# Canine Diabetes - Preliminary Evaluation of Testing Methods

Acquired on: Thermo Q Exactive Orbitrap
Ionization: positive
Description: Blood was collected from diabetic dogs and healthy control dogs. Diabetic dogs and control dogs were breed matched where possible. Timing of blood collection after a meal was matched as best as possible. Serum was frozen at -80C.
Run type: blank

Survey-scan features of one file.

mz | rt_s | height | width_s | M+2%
156.0138 | 35 | 1.4e5 | 2 | -
83.0372 | 35 | 1.4e5 | 2 | -
118.4841 | 35 | 1.3e5 | 2 | -
158.9709 | 35 | 1.3e5 | 3 | -
100.9315 | 35 | 1.2e5 | 25 | -
91.5237 | 35 | 1.2e5 | 4 | -
108.9875 | 35 | 9.4e4 | 2 | -
88.5208 | 35 | 9.2e4 | 4 | -
210.9500 | 35 | 9.2e4 | 2 | -
177.9574 | 35 | 9.1e4 | 4 | -
128.9335 | 35 | 9.0e4 | 2 | -
100.0243 | 35 | 9.0e4 | 2 | -
142.9774 | 35 | 8.2e4 | 2 | -
136.9946 | 35 | 7.9e4 | 2 | -
104.5233 | 35 | 7.5e4 | 5 | -
98.0135 | 35 | 6.9e4 | 3 | -
208.9896 | 35 | 6.5e4 | 2 | -
146.9439 | 35 | 6.4e4 | 3 | -
70.5142 | 35 | 6.4e4 | 5 | -
123.0135 | 35 | 6.3e4 | 2 | -
163.0453 | 35 | 3.9e5 | 3 | -
140.0295 | 35 | 3.0e5 | 3 | -
169.9599 | 35 | 2.9e5 | 2 | 63
157.9736 | 35 | 2.9e5 | 336 | -
199.9962 | 35 | 2.1e5 | 3 | -
169.0453 | 35 | 1.9e5 | 2 | -
168.0243 | 35 | 1.6e5 | 3 | -
233.9659 | 35 | 1.4e5 | 2 | -
94.0450 | 35 | 1.3e5 | 3 | -
232.9274 | 35 | 1.1e5 | 3 | -
102.9892 | 35 | 1.0e5 | 2 | -
214.9167 | 35 | 9.6e4 | 3 | -
271.9156 | 35 | 8.2e4 | 4 | -
117.9835 | 35 | 7.5e4 | 2 | -
116.0017 | 35 | 7.1e4 | 5 | -
223.9282 | 35 | 6.9e4 | 2 | -
80.9925 | 35 | 6.1e4 | 2 | -
146.9800 | 36 | 1.7e5 | 2 | -
114.4972 | 36 | 1.1e5 | 2 | -
142.9586 | 36 | 9.2e4 | 2 | -
82.0222 | 36 | 8.0e4 | 4 | -
187.9984 | 36 | 6.6e4 | 2 | -
189.9793 | 36 | 6.0e4 | 2 | -
144.9819 | 36 | 3.5e5 | 2 | -
195.9678 | 36 | 1.1e5 | 5 | -
90.5025 | 36 | 7.1e4 | 4 | -
148.9530 | 36 | 7.6e4 | 2 | -
157.9929 | 37 | 6.1e4 | 40 | -
124.0364 | 38 | 1.7e5 | 3 | -
125.0316 | 38 | 6.2e4 | 4 | -
288.9210 | 39 | 3.2e5 | 2 | -
362.9252 | 39 | 2.1e5 | 1 | -
216.9220 | 39 | 1.5e5 | 2 | -
142.9479 | 39 | 1.4e5 | 2 | -
430.9129 | 39 | 1.3e5 | 2 | -
304.8935 | 39 | 1.3e5 | 2 | -
356.9083 | 39 | 1.2e5 | 2 | -
151.0726 | 39 | 9.7e4 | 3 | -
164.9297 | 39 | 7.1e4 | 2 | -
209.9455 | 39 | 6.2e4 | 2 | -
83.0216 | 39 | 3.4e5 | 8 | -
170.9569 | 39 | 2.5e5 | 3 | -
294.9382 | 39 | 2.2e5 | 2 | -
236.9063 | 39 | 1.6e5 | 2 | -
80.9478 | 39 | 1.5e5 | 2 | -
242.9248 | 39 | 1.4e5 | 2 | -
168.9191 | 39 | 1.1e5 | 3 | -
134.9662 | 39 | 1.0e5 | 2 | -
193.9733 | 39 | 8.4e4 | 3 | -
165.0882 | 39 | 8.3e4 | 3 | -
96.0418 | 39 | 8.2e4 | 2 | -
106.9505 | 39 | 7.9e4 | 2 | -
156.9482 | 39 | 7.3e4 | 2 | -
424.8957 | 39 | 6.7e4 | 2 | -
82.9448 | 39 | 6.1e4 | 2 | -
137.0573 | 39 | 6.5e4 | 3 | -
141.9780 | 41 | 6.7e4 | 5 | -
347.9527 | 41 | 1.1e5 | 2 | -
175.4702 | 41 | 3.4e5 | 2 | -
274.9310 | 41 | 1.7e5 | 2 | -
106.0498 | 41 | 1.2e5 | 2 | -
166.4649 | 41 | 1.2e5 | 2 | -
145.9868 | 41 | 7.4e4 | 2 | -
156.9950 | 42 | 2.5e5 | 2 | -
175.1186 | 42 | 1.8e5 | 2 | -
258.9242 | 42 | 1.8e5 | 2 | -
205.4535 | 42 | 1.5e5 | 3 | -
198.0003 | 42 | 1.2e5 | 3 | -
171.0372 | 42 | 1.1e5 | 2 | -
194.9431 | 42 | 9.4e4 | 3 | -
196.4482 | 42 | 7.6e4 | 2 | -
270.9750 | 42 | 7.5e4 | 2 | -
148.4894 | 42 | 7.2e4 | 2 | -
193.9455 | 42 | 7.0e4 | 2 | -
127.4762 | 42 | 6.7e4 | 3 | -
407.9194 | 42 | 6.6e4 | 2 | -
294.9050 | 42 | 3.1e5 | 2 | 14
329.9421 | 42 | 3.0e5 | 2 | 14
176.9803 | 42 | 3.0e5 | 3 | -
99.5123 | 42 | 1.3e5 | 7 | -
